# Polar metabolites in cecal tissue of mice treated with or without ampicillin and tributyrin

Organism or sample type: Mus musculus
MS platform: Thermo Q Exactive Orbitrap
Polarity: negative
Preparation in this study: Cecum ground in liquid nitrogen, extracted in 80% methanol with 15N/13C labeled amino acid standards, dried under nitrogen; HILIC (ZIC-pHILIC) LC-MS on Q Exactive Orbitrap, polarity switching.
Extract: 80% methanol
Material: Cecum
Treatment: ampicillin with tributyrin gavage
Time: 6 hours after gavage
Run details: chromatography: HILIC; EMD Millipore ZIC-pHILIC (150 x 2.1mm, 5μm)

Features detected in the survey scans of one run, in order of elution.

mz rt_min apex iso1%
72.996 27.98 1.1e5 -
88.041 28.11 3.4e5 -
130.087 28.11 1.3e5 -
114.936 28.21 7.5e4 -
60.979 28.28 6.9e4 -
72.997 28.31 1.1e5 -
61.009 28.38 1.1e5 -
130.087 28.41 1.5e5 -
145.052 28.41 1.3e5 -
72.996 28.41 1.3e5 -
60.978 28.41 1.1e5 -
91.030 28.41 6.1e4 -
114.936 28.44 6.5e4 -
128.035 28.57 2.1e5 -
60.977 28.57 1.4e5 -
92.026 28.64 8.4e4 -
145.052 28.64 8.2e4 -
88.041 28.77 5.4e5 -
61.988 28.80 4.6e5 -
61.008 28.84 1.4e5 -
72.997 28.87 1.3e5 -
149.995 28.87 5.7e4 -
91.030 28.97 5.8e4 -
61.008 29.00 1.3e5 -
61.008 29.07 1.3e5 -
88.041 29.10 5.3e5 -
60.977 29.13 1.4e5 -
114.936 29.20 7.0e4 -
91.030 29.20 6.6e4 -
137.083 29.23 1.1e5 -
112.986 29.27 1.7e5 -
88.041 29.30 5.5e5 -
121.030 29.30 1.1e5 -
65.014 29.33 3.0e5 -
110.036 29.33 2.8e5 -
132.057 29.33 2.7e5 -
92.026 29.33 2.7e5 -
145.052 29.33 2.5e5 -
121.052 29.33 1.8e5 -
68.014 29.33 1.5e5 -
130.041 29.33 1.5e5 -
120.057 29.33 1.4e5 -
136.052 29.33 1.3e5 -
65.998 29.33 1.3e5 -
118.041 29.33 1.2e5 -
133.052 29.33 1.2e5 -
147.068 29.33 1.1e5 -
90.010 29.33 1.1e5 -
131.036 29.33 1.1e5 -
159.067 29.33 1.1e5 -
148.052 29.33 1.1e5 -
150.067 29.33 1.1e5 -
124.052 29.33 1.0e5 -
107.025 29.33 9.5e4 -
108.057 29.33 9.0e4 -
157.052 29.33 8.7e4 -
171.067 29.33 8.2e4 -
72.997 29.40 1.5e5 -
135.971 29.40 6.0e4 -
88.041 29.46 5.2e5 -
61.008 29.46 1.4e5 -
60.977 29.56 1.5e5 -
61.009 29.59 1.1e5 -
137.083 29.66 1.4e5 -
114.936 29.66 9.5e4 -
61.008 29.79 1.4e5 -
65.998 29.82 1.4e5 -
65.014 29.82 1.3e5 -
91.030 29.82 1.1e5 -
68.014 29.82 1.0e5 -
114.936 29.82 8.6e4 -
121.052 29.82 6.8e4 -
